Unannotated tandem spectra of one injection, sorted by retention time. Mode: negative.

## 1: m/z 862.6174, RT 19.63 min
strong (>30%): 157.8785 213.0144 219.0670 219.0919 274.8090 293.9774 381.3813 499.4367
medium (5-30%): 131.0945 302.9193

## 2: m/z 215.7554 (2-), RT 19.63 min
strong (>30%): 125.8724 157.8625
medium (5-30%): 126.8803
weak (<5%): 170.8705

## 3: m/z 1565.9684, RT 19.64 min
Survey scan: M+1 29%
strong (>30%): 133.7512 301.7112 370.2788 605.5154 710.7101

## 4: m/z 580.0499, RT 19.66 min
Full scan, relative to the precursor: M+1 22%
strong (>30%): 580.0500
medium (5-30%): 215.2509 367.0349
weak (<5%): 196.0171 205.9057 319.1212 491.0439 559.0431 560.0442

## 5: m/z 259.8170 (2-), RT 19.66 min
strong (>30%): 221.8423 223.8393
medium (5-30%): 215.0878

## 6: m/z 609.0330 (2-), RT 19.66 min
strong (>30%): 215.0858 609.0325
medium (5-30%): 60.9228 117.2448 215.0598 306.0310 381.8571
weak (<5%): 57.8429 69.3880 73.7319 75.7433 88.9875 91.2765 131.8178 196.7352 196.9713 250.0937

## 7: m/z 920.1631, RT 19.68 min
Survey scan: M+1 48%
strong (>30%): 216.9402 633.8356 709.2363 759.8110

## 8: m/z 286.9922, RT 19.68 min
strong (>30%): 286.9927
medium (5-30%): 236.9959 266.9845
weak (<5%): 59.0240 60.9386 73.0396 117.1144 226.9931 247.0005

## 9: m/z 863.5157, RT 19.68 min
strong (>30%): 60.9384 213.0142 301.7062 324.8786 499.9174 701.5543
medium (5-30%): 273.2513

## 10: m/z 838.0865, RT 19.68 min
strong (>30%): 218.0356 838.0814
medium (5-30%): 100.9838 139.0337 191.9614 237.7809 301.7032 801.3782

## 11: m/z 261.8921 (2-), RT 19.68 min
strong (>30%): 219.8455 223.8393 246.8695 261.8929
medium (5-30%): 160.8420 184.8763 202.8872 210.8927 218.0248 220.8534 224.9079 225.8374 228.9023 242.9190 279.8558
weak (<5%): 153.8689 223.8631

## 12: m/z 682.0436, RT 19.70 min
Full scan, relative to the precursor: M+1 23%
strong (>30%): 213.0142 215.0516 453.0337 682.0426
medium (5-30%): 60.9412 143.0104 215.0249 229.0092 453.1077 650.0582
weak (<5%): 239.0145 342.1845

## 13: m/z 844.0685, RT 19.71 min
strong (>30%): 60.5785 112.7328 219.3745
medium (5-30%): 76.1254 99.4676 178.1090 249.3516

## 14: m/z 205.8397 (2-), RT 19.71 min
strong (>30%): 125.8724
medium (5-30%): 157.8625 160.8416 161.8494
weak (<5%): 162.9825

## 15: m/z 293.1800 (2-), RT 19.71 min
strong (>30%): 96.9592 293.1795
medium (5-30%): 217.4974
weak (<5%): 60.6441 78.0961 164.8353 193.1599 240.3373 244.9821 252.9891 272.9970

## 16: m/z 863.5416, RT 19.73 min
strong (>30%): 61.9362 70.0012 96.0642 189.1724 213.0143 216.0089

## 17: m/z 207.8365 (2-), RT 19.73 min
strong (>30%): 125.8725 127.8695 162.8385 163.8464
medium (5-30%): 157.8626 159.8596 207.8380

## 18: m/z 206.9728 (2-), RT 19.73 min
strong (>30%): 118.9922 127.8694 162.9824
medium (5-30%): 75.0023 125.8724 157.8627 159.8598 162.8385 163.8465 206.9717
weak (<5%): 174.8607

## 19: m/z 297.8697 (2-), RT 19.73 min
strong (>30%): 219.8456 260.8850 261.8929
medium (5-30%): 60.9378 112.9848 125.8727 228.9024 246.8700 301.6481
weak (<5%): 210.8910 242.9197 279.8585

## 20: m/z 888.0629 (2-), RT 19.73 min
strong (>30%): 61.6869 96.3709 97.4639 134.9926 159.0868 239.7657 249.4460 310.8191 353.7108 513.2070 702.5316

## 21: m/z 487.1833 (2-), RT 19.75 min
strong (>30%): 73.0397 215.9609 259.1066 487.1825
medium (5-30%): 60.7541 60.7570 61.5191 85.0396 93.3958 173.0579 318.8066 501.6650
weak (<5%): 53.6964

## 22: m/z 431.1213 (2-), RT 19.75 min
strong (>30%): 173.0582 199.0374 231.0751
medium (5-30%): 60.5868 160.8418 171.0548 219.0882 390.9984 411.0066 431.1200
weak (<5%): 51.6682 55.3261 55.8373 60.5839 63.4337 87.8087 114.0467 206.1937 308.1859 363.6426

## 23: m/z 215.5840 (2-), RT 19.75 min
strong (>30%): 125.8724 157.8625
medium (5-30%): 126.8803
weak (<5%): 170.8705

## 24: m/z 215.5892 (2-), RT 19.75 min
strong (>30%): 125.8724
medium (5-30%): 126.8802 157.8625

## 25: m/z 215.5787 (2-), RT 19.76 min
strong (>30%): 125.8724
medium (5-30%): 126.8802 157.8625

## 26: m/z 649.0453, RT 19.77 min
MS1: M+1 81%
strong (>30%): 649.0459
medium (5-30%): 435.0231
weak (<5%): 60.9391 160.8387 213.0149 312.9205 347.0124 367.0190 387.0266 412.0294 580.0551 629.0417

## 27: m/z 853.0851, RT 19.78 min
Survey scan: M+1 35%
strong (>30%): 218.1062 853.0891
medium (5-30%): 61.0939 72.9798 213.0134 219.7977 270.3020 394.4500 821.6362

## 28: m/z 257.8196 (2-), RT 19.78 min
strong (>30%): 219.8455 221.8425

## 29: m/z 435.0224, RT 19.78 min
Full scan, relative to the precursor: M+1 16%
strong (>30%): 435.0233
weak (<5%): 154.9069 174.9550 218.7548 306.9995 327.0081 347.0118 395.0092 415.0204

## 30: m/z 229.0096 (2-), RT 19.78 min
strong (>30%): 229.0097
medium (5-30%): 80.9158 125.8726 181.8972
weak (<5%): 92.9947 99.9249 100.9251 138.9641 157.8632 182.8285 182.9540 184.8758 188.9967 202.8867 204.8842 209.0036 211.1334 218.7238 246.9309

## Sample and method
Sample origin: Danio rerio
Acquired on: Thermo Q Exactive HF-X Orbitrap
Preparation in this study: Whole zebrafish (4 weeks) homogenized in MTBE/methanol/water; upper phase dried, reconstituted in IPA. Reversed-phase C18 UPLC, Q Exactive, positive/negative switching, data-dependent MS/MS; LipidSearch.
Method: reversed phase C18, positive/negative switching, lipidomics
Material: muscle
Time: 4 weeks
Genotype: wild type
This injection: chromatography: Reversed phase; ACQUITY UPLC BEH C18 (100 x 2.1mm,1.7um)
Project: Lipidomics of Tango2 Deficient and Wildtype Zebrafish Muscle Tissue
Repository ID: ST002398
